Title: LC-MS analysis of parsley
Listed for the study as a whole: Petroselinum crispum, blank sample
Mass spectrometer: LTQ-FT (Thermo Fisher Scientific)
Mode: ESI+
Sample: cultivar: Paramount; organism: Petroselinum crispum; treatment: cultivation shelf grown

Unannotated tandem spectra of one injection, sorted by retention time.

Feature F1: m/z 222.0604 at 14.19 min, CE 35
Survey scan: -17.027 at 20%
112.9655|9 169.0374|8 186.7929|100 203.9462|11
204.8264|13

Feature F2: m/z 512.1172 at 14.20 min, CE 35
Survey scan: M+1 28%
268.2566|13 280.0681|15 304.9996|37 307.2055|22
308.0028|59 330.1578|9 336.0658|17 346.9998|15
349.1500|23 350.2913|33 364.9370|28 378.2163|31
383.1599|100 401.2441|13 432.4443|15 437.1772|11
442.9241|12 466.3284|13 467.2193|24 468.0833|11
476.3265|16 494.3103|66

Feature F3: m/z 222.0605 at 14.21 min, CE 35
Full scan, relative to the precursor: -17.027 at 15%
112.9131|67 143.0313|7 152.0170|12 169.0144|66
193.1156|3 203.0515|6 204.1784|100 204.9901|65

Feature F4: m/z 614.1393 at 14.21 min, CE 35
243.1396|4 355.2251|68 356.1509|12 409.2228|18
410.2069|13 423.2057|3 466.1573|5 484.2099|100
485.2773|20 595.2343|16 596.3449|6

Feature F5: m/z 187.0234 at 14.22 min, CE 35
124.9001|4 140.9488|14 142.9168|100 155.0110|6
159.0473|5 169.0297|36 170.0491|5

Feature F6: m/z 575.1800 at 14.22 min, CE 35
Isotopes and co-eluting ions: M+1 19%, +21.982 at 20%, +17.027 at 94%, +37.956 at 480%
329.1707|9 352.1182|9 360.1602|11 371.1879|14
375.2070|11 391.0895|18 395.2488|31 411.1479|9
413.2288|14 425.2520|14 427.6509|10 438.8554|13
440.8415|14 442.1343|10 446.2945|16 454.1297|17
455.0004|12 501.1398|19 538.5630|30 539.3887|67
554.6030|24 556.9230|100

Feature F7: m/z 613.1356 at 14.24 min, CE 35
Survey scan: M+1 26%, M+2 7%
242.9389|3 355.1685|67 356.2021|10 409.2520|36
410.2513|17 484.1462|100 485.2409|31 522.0196|5
595.1280|27 596.3770|7

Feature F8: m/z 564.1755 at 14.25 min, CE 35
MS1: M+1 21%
293.0335|5 299.0868|6 317.1002|6 324.1639|8
341.0513|8 341.9742|5 350.2589|5 358.9314|7
360.0607|19 361.2120|16 397.8935|11 402.2068|9
429.9742|16 453.0306|100 454.7446|5 462.3004|6
466.2556|5 476.7322|8 499.1089|8 519.8735|22
545.2052|7 546.0502|14

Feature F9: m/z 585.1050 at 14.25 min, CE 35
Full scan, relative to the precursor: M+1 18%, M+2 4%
243.1650|8 324.9707|12 332.9528|8 363.1312|10
377.9021|10 381.1680|100 382.1551|43 393.1179|18
409.2193|10 410.3138|14 422.9149|43 439.3599|8
451.0699|8 451.8250|9 454.2902|8 456.2575|73
457.1854|25 493.2335|8 523.1623|11 541.2444|12
567.1337|46 568.1462|23

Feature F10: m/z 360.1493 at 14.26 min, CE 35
126.9359|4 163.0026|6 180.0614|5 198.1167|5
212.9386|6 270.0959|12 276.8728|3 288.9065|16
293.2214|7 294.0707|3 306.6908|17 314.1670|3
323.9327|10 324.8023|100 341.3982|12 342.7486|83

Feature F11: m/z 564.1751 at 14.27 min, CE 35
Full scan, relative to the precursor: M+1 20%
227.2062|5 284.2472|3 302.0958|3 337.0752|4
342.0322|4 361.3943|10 402.2050|14 417.2749|4
430.0052|10 434.4785|4 435.4039|9 453.1390|100
519.8942|4 545.2820|7 546.2327|8 547.2940|4

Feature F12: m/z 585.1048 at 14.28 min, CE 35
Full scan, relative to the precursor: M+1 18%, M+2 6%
312.7903|9 332.8790|30 358.1804|15 381.0875|100
382.3131|57 405.0359|23 409.2579|8 423.1461|27
424.1145|13 440.4069|9 452.1200|9 454.0536|10
455.5031|10 456.2455|46 457.2608|20 493.1171|36
495.2890|9 505.0190|17 505.8489|11 549.0259|16
567.0170|56 568.1733|21

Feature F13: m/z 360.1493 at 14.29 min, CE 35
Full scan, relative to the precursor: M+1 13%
127.0685|4 144.9049|4 162.9599|7 179.9010|8
198.1583|10 212.8783|3 258.2923|4 270.1348|5
276.8964|5 288.8961|19 293.1830|9 294.1634|3
306.8052|16 324.1807|23 324.9599|100 341.3699|14
342.3059|39 343.0228|52

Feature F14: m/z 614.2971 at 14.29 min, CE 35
243.0862|13 253.2784|6 351.2898|6 355.2045|68
356.1548|25 369.2269|16 393.3207|6 409.2589|42
410.1838|100 437.6942|9 438.3672|8 452.1502|6
479.9998|11 484.0453|45 485.1166|96 547.9960|8
552.2258|8 570.6425|9 577.1633|7 595.4410|18
596.1717|30 604.4442|8

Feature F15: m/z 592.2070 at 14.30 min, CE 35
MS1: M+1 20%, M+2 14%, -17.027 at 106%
222.1219|34 250.2150|33 330.1625|26 377.3608|25
388.1627|50 406.3308|22 407.2128|30 409.2869|53
410.1387|43 414.4910|27 417.3528|27 428.2295|31
429.2173|27 430.4307|37 441.2131|29 464.1324|34
512.4858|24 548.0898|30 573.9222|100 574.5798|24
575.2569|27 583.6183|42

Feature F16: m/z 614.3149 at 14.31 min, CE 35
243.1627|20 243.8863|6 254.1920|6 352.3633|5
355.1614|51 356.1028|49 387.0801|5 409.0845|48
410.2143|100 433.8491|6 438.0397|7 443.0272|7
452.4025|11 467.0401|10 484.4194|31 485.3168|100
516.9169|11 540.2946|8 541.4607|10 568.0948|4
595.1295|6 596.1700|30

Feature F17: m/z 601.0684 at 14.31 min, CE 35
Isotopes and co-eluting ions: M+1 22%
277.0371|13 289.0582|3 307.0270|11 319.0207|6
329.0345|6 347.1033|3 361.0473|4 379.0446|24
396.9749|24 403.1005|6 421.0219|26 438.1464|5
439.0571|100 582.9632|4

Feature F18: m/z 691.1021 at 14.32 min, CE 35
254.9089|18 269.8333|17 339.3453|22 348.8816|31
358.1842|34 359.0627|37 390.9827|27 425.1169|100
466.8931|24 490.5866|65 491.4774|44 497.0419|71
508.9866|24 541.3625|18 557.1551|54 561.5715|28
599.1487|16 601.5372|25 631.3798|19 665.1121|51
672.3831|27 673.5507|34

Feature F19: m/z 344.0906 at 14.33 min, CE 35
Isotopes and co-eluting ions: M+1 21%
225.0729|4 269.0725|39 326.1362|100

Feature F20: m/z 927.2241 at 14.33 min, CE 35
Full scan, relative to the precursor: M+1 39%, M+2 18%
585.1282|100 645.0866|54 660.2552|11 721.9177|39
723.5679|28 908.4344|8

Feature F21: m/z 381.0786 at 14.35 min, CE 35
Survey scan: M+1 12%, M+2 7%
200.9877|89 202.0912|3 217.2133|3 219.0851|100
219.9778|18 242.9436|4 252.1671|4 253.2409|7
290.7951|5 292.1458|3 318.9520|16 320.1332|4
345.0888|7 363.0229|19 364.1327|17

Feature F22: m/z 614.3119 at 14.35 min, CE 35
197.1074|6 210.9955|10 243.1084|13 351.1544|15
355.1985|42 356.2457|93 405.1409|8 405.9585|11
409.1846|18 410.2097|100 423.1689|11 451.8179|12
463.9331|10 479.4661|9 480.1373|15 482.3547|8
484.1510|39 485.2706|45 552.1756|27 552.8909|18
596.0710|64 596.6973|7

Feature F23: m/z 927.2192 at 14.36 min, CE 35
303.0902|47 685.0594|55 722.0907|56 722.8668|22
723.7100|100 776.4286|52 891.2122|15 895.6384|44

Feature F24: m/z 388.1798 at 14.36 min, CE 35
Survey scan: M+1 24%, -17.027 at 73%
144.9642|12 162.9605|23 208.7874|100 226.1541|8
300.1140|3 324.9327|80 326.0198|4 343.2458|3
344.1355|4 370.0003|21 370.7533|23

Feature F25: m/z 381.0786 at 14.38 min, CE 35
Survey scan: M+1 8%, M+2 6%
201.0194|100 202.0368|8 218.9493|94 220.0603|10
251.1178|4 252.0079|6 290.8947|4 291.8913|7
318.9955|16 320.0121|5 354.8678|4 363.0810|26
364.0471|18

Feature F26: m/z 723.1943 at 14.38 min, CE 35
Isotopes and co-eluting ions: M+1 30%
335.1880|28 353.4269|19 357.0670|37 377.3950|42
435.1060|24 501.0837|74 519.4915|29 531.3282|60
547.2138|86 589.1060|52 591.2416|51 625.0617|38
630.9791|32 663.4001|100 672.4160|19 679.4131|13
705.4552|53

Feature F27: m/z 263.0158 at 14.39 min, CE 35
115.8395|5 134.0862|3 146.9647|3 165.0768|7
172.8492|8 176.9589|4 190.9825|9 201.0390|6
206.0287|5 216.9414|100 219.0091|7 228.1073|5
235.1433|11 240.1417|8 244.1669|11 245.0810|85
246.1130|16

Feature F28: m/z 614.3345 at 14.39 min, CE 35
211.1342|5 242.9930|27 244.2444|5 290.2607|10
293.3198|7 331.9653|7 354.9844|22 356.2417|14
391.7265|4 403.0427|5 409.1924|54 410.1192|100
435.9714|7 438.0647|36 452.1494|9 468.2761|4
485.3006|66 498.4251|8 509.7348|7 590.9295|11
596.2267|42 597.6349|7

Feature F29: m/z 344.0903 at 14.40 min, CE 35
224.9920|4 269.0666|40 326.1194|100

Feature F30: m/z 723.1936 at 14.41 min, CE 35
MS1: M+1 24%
289.1099|25 326.4054|77 377.2403|70 419.3777|56
459.1344|29 519.0779|84 549.4030|17 561.0286|86
575.3035|51 578.4120|42 591.1695|38 625.2995|54
641.5848|45 662.8473|87 663.5540|37 680.4545|86
691.1332|62 699.8275|100 704.4630|88 705.1497|72

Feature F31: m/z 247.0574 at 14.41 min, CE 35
186.9668|4 201.1113|25 203.0362|3 228.9578|100
231.9211|5

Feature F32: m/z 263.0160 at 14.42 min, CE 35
164.9957|4 172.1627|4 172.9637|4 175.1653|4
195.8224|4 198.1494|4 199.1287|7 201.0612|7
203.1163|5 210.1492|4 217.0260|100 219.0457|5
226.8618|9 227.8969|6 234.9942|24 244.1360|8
245.0751|55 245.9372|9 253.7526|3

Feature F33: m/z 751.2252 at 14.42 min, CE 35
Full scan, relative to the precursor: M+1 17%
277.2514|65 409.1517|18 426.5013|14 455.2617|100
541.3997|43 589.1669|54 617.2023|35 620.3341|76
635.2789|36 707.3520|46

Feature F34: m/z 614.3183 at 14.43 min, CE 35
253.1445|16 355.0792|47 356.1705|61 364.0496|12
369.9624|14 404.9225|15 406.1726|16 409.4490|31
410.2255|65 420.1382|14 438.0623|40 439.2933|14
443.3174|10 467.4299|8 468.2454|7 480.1906|16
484.5159|57 485.3143|100 522.5523|10 523.6262|7
578.1635|15 596.1363|11

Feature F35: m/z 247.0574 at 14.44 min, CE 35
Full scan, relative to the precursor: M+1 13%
99.9961|3 116.9162|7 144.0358|4 173.0976|8
177.0388|3 187.0064|5 201.0242|20 211.1307|3
229.0630|100 232.1771|10

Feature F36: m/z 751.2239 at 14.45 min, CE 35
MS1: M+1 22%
321.1808|83 361.0344|36 384.2967|33 397.1967|67
403.2068|36 424.9431|22 483.0494|65 560.2916|62
614.9958|100 719.3704|67 733.5080|65

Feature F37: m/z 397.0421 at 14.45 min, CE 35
200.0389|4 216.9388|3 218.0676|5 234.2044|9
248.9421|43 260.9552|45 263.0076|56 273.0273|10
277.0144|5 280.9973|45 289.0172|9 291.0493|3
293.1285|7 306.8759|98 308.9203|11 314.9941|3
333.1411|4 335.1203|61 350.9931|51 361.0718|6
379.0711|100

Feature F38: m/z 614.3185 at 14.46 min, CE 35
355.3989|42 356.2481|22 388.0173|9 390.7786|9
394.1165|13 406.2692|26 409.2628|71 410.3373|100
438.4277|16 462.0591|13 468.2162|17 480.0609|10
484.3789|38 485.2577|55 493.3053|14 522.4461|7
523.8545|24 540.9819|13 547.5115|7 567.6812|9
596.3127|92 597.5388|8

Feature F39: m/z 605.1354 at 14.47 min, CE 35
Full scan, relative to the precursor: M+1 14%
397.0114|100 471.2287|5

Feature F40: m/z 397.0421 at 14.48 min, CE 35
200.1552|4 216.9433|4 218.1555|5 234.1435|7
235.0572|4 249.0658|37 260.9777|40 263.0449|48
273.0366|10 277.0642|5 279.0240|4 280.8678|39
289.0029|6 293.1684|5 306.9012|78 309.0527|7
316.1567|3 333.0108|3 335.0310|57 350.9990|41
361.0916|6 378.9855|100

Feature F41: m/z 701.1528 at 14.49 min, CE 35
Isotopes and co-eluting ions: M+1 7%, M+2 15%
511.1745|23 517.2108|6 535.2458|100 553.2166|4

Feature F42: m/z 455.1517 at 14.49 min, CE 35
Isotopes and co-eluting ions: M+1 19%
319.0936|4 321.1264|5 323.1230|3 326.1311|4
349.1513|10 351.1203|3 393.0168|4 409.0638|6
419.0804|13 437.0656|100

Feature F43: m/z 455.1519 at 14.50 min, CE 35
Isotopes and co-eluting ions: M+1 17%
307.0583|7 320.8886|6 326.1596|5 349.1335|13
351.2155|5 392.9462|5 409.1642|6 419.0658|12
437.0338|100

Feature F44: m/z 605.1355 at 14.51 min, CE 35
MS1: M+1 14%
397.1549|100 471.1979|7

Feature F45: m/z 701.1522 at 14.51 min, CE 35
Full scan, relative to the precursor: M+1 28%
337.2719|8 403.1376|4 511.1910|36 535.2501|100
683.1511|7

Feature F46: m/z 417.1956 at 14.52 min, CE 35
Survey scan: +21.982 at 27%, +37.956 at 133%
169.1248|38 204.9022|12 209.0818|8 212.1683|20
212.8922|26 231.1359|15 252.0217|10 271.2584|10
301.7034|13 313.2424|29 318.9290|9 329.0438|18
349.8796|16 357.0919|11 371.0234|14 381.1820|11
386.6580|10 397.2643|12 398.1792|30 399.2485|100
400.2658|37 408.3655|8

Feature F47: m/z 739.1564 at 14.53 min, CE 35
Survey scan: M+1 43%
373.0255|30 396.0227|25 396.8587|42 432.0294|26
468.6895|18 486.4815|63 487.2772|29 516.9984|23
531.1232|43 543.3552|25 564.9320|19 591.3624|23
619.7787|19 641.2603|17 685.2479|46 690.1806|61
696.6249|43 707.4968|46 710.3635|100 718.1498|22
721.3118|52 727.4639|43

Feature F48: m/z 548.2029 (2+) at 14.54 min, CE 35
263.6791|26 281.1766|30 284.4061|28 289.4756|20
296.7915|23 298.4262|30 362.9011|100 371.2711|22
374.2983|22 376.5339|21 401.2694|22 411.2150|20
419.2339|33 437.3582|18 443.8943|42 450.2612|25
453.3423|23 460.1959|56 467.5693|25 477.2672|21
530.0130|82 530.6158|52

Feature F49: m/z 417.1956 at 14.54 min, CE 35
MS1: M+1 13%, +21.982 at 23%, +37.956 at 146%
169.1465|6 187.1033|7 209.2435|6 213.1198|6
214.0606|3 222.8098|5 224.9041|4 231.0085|12
245.0139|9 280.7377|8 288.1596|13 302.2646|11
313.2799|6 324.8341|5 325.8641|8 327.1347|7
353.1484|9 366.7661|6 380.8521|12 393.9425|8
399.0417|100 399.9362|6

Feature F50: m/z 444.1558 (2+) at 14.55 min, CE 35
236.0036|4 317.0909|3 339.9634|100 425.2220|3
471.2261|6

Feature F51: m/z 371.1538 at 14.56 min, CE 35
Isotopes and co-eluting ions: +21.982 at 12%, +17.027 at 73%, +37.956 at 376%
133.0111|9 146.8676|12 162.9700|10 176.8912|12
186.9112|11 207.1539|8 208.1598|15 237.0548|66
239.0063|11 241.1423|9 249.2045|9 251.2683|8
252.9225|9 254.8501|31 281.0351|57 290.1292|59
309.1928|76 324.9649|96 326.0379|18 327.1954|53
334.9481|12 353.2380|100

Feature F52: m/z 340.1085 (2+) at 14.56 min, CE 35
144.9580|13 162.8536|25 192.0626|3 208.9473|10
212.9447|13 235.9784|100 294.0450|10 295.9699|10
316.9586|37 322.0734|3 331.0201|4 365.0781|5
425.0087|35 471.0909|68

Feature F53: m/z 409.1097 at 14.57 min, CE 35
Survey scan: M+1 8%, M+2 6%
186.9870|3 203.0324|3 217.1330|5 233.0485|6
260.9061|20 263.0770|16 272.9881|14 279.9057|4
280.9820|4 301.0339|4 303.0457|5 304.2200|18
305.1293|7 319.1178|12 320.9342|16 344.9233|4
349.2321|3 363.0097|38 373.0683|6 390.1508|9
391.0708|100 397.0607|4

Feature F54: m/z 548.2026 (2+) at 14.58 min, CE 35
281.2174|28 296.3952|49 303.3713|16 336.0770|15
362.8495|100 376.8444|40 382.7526|13 398.0425|13
399.4476|14 414.3923|14 430.4062|15 444.0963|19
450.1881|22 473.1318|15 478.2907|18 499.5152|21
503.5914|30 504.2767|25 529.2975|37 530.3594|90
586.4445|20 932.9514|14

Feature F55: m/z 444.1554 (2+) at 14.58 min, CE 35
236.0210|4 317.0707|3 339.9789|100 340.9012|4
471.1895|7

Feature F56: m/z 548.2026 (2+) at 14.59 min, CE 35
236.0592|23 282.4026|16 296.4111|28 298.7285|23
306.6855|38 320.9935|18 340.3379|52 352.1841|21
362.3810|83 363.1124|21 376.6159|20 398.2801|19
429.2154|17 433.4808|21 444.0338|81 450.0116|22
451.3820|24 452.2391|29 525.5118|21 530.2403|100
531.3389|20 592.1827|25

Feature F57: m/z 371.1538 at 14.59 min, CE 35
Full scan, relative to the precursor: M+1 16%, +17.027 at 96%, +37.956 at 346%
147.1366|7 206.8419|10 208.1946|17 208.9834|14
237.1082|34 238.9485|11 266.2856|8 267.0644|24
281.1884|27 288.3198|8 289.7088|61 293.2315|8
309.0258|34 317.1890|7 325.1332|48 327.1959|40
347.9561|7 352.0882|11 353.0998|100 353.9800|7
355.1823|8 362.0313|14

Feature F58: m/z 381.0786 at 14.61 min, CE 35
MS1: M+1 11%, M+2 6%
136.0242|6 162.1155|5 178.8695|16 201.0110|86
201.8758|5 219.0827|100 234.8826|3 247.1795|5
251.0561|32 252.2089|8 277.0304|6 290.7979|7
299.9420|9 305.0262|5 308.2287|7 318.8758|7
320.9731|17 333.2386|3 334.2077|6 337.1183|9
345.0511|5 363.0837|78

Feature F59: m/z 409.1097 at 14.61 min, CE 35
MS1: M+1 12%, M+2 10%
198.9395|4 261.0659|7 262.9202|8 274.8958|5
303.1387|6 304.2539|4 319.0390|17 321.0283|12
347.0632|8 362.9873|17 373.0699|5 391.0369|100

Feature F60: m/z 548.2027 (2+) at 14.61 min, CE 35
166.3455|7 296.2700|17 340.0602|100 352.2201|6
357.1152|8 362.1846|13 369.1840|9 376.4984|12
385.8716|9 401.1041|7 433.0266|8 434.3457|8
444.1555|25 451.1183|11 458.0583|14 471.2954|7
473.1627|6 485.7587|8 491.2985|9 513.2838|12
516.0022|9 531.0963|11
